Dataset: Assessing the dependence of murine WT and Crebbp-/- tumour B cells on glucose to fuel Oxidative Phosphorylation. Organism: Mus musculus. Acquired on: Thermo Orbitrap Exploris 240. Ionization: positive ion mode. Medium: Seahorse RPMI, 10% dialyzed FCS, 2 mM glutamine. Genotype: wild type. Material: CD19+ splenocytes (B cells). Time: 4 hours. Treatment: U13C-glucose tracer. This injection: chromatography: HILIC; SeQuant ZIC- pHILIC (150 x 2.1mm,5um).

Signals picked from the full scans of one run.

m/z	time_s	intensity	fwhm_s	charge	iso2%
161.107	302	2.2e6	13	-	-
100.076	303	5.5e6	5	-	-
202.078	305	1.3e6	13	-	-
214.091	306	1.7e6	5	-	-
98.071	308	1.1e6	3	-	-
100.076	310	5.7e6	4	-	-
234.077	310	2.7e6	4	-	-
214.091	310	1.9e6	4	-	-
104.071	313	4.5e6	7	-	-
234.077	313	3.0e6	5	-	-
95.061	315	1.2e6	9	-	-
100.076	316	5.8e6	8	-	-
161.107	319	2.0e6	4	-	-
202.078	319	1.5e6	30	-	-
95.061	322	1.2e6	7	-	-
161.107	323	1.9e6	18	-	-
100.076	324	5.6e6	12	-	-
234.077	325	3.2e6	8	-	-
112.087	325	1.8e6	22	-	-
194.085	325	1.2e6	12	-	-
95.061	326	1.3e6	4	-	-
104.071	327	4.7e6	13	-	-
112.087	330	1.8e6	12	-	-
95.061	330	1.2e6	5	-	-
234.077	334	3.1e6	10	-	-
95.061	334	1.3e6	4	-	-
104.071	335	4.8e6	20	-	-
95.061	337	1.3e6	4	-	-
126.137	338	1.2e7	6	-	-
80.131	340	3.6e6	5	-	-
100.076	342	5.7e6	17	-	-
161.107	342	1.8e6	7	-	-
95.061	342	1.2e6	4	-	-
212.095	343	7.7e7	49	-	-
214.091	343	3.6e6	23	-	-
234.077	343	3.2e6	5	-	-
80.131	344	8.8e6	4	-	-
171.113	344	5.6e6	190	-	-
194.085	344	2.4e6	16	-	-
118.086	344	1.7e6	10	1	-
80.131	345	1.0e7	7	1	-
126.137	346	5.6e7	10	1	1
80.131	347	1.1e7	7	1	-
127.140	347	3.0e6	7	1	-
161.107	347	1.6e6	6	-	-
202.078	347	1.6e6	50	-	-
125.130	347	1.6e6	11	-	-
212.095	349	8.4e7	19	-	-
214.091	349	3.9e6	7	-	-
234.077	349	3.3e6	7	-	-
171.113	350	5.7e6	18	1	1
112.087	350	1.8e6	8	-	-
116.071	355	5.1e6	5	-	-
104.071	356	4.4e6	14	-	-
234.077	356	3.2e6	8	-	-
112.087	356	1.7e6	7	-	-
100.076	358	5.3e6	13	-	-
95.061	362	1.3e6	7	-	-
116.071	363	3.8e7	3	1	1
100.076	363	5.5e6	6	-	-
327.159	364	3.6e6	13	1	4
116.071	365	3.9e7	10	1	1
171.113	370	5.8e6	27	1	-
100.076	370	5.5e6	12	-	-
104.071	370	4.7e6	13	-	-
214.091	370	3.1e6	7	-	-
112.087	370	2.3e6	7	-	-
126.137	370	1.8e6	5	-	-
95.061	370	1.7e6	14	1	-
194.085	370	1.5e6	18	-	-
445.165	371	1.3e6	90	-	-
194.118	371	1.2e6	8	-	-
423.183	372	2.4e6	218	-	-
234.077	374	2.9e6	9	-	-
100.076	376	5.2e6	6	-	-
212.095	378	7.1e7	28	-	-
194.118	378	1.4e6	6	-	-
194.118	381	1.4e6	6	-	-
182.081	382	1.1e6	6	1	-
122.081	383	1.3e6	5	-	-
122.081	385	1.4e6	7	1	9
194.118	387	1.9e6	4	-	-
214.091	388	3.3e6	20	-	-
100.076	389	5.5e6	6	-	-
177.043	390	1.1e6	5	-	-
162.112	391	9.7e6	10	1	1
340.047	392	1.3e6	12	-	-
713.067	393	7.1e6	11	1	83
711.070	393	6.0e6	11	1	-
717.061	393	3.4e6	10	1	41
709.073	393	3.0e6	11	1	-
338.050	393	1.6e6	11	-	-
179.041	393	1.2e6	8	-	-
161.107	395	1.3e6	15	-	-
100.076	396	5.3e6	18	-	-
160.133	396	1.4e6	10	1	-
212.095	397	6.5e7	8	-	-
214.091	397	2.9e6	10	-	-
104.071	397	2.7e6	5	-	-
194.118	397	1.6e6	11	-	-
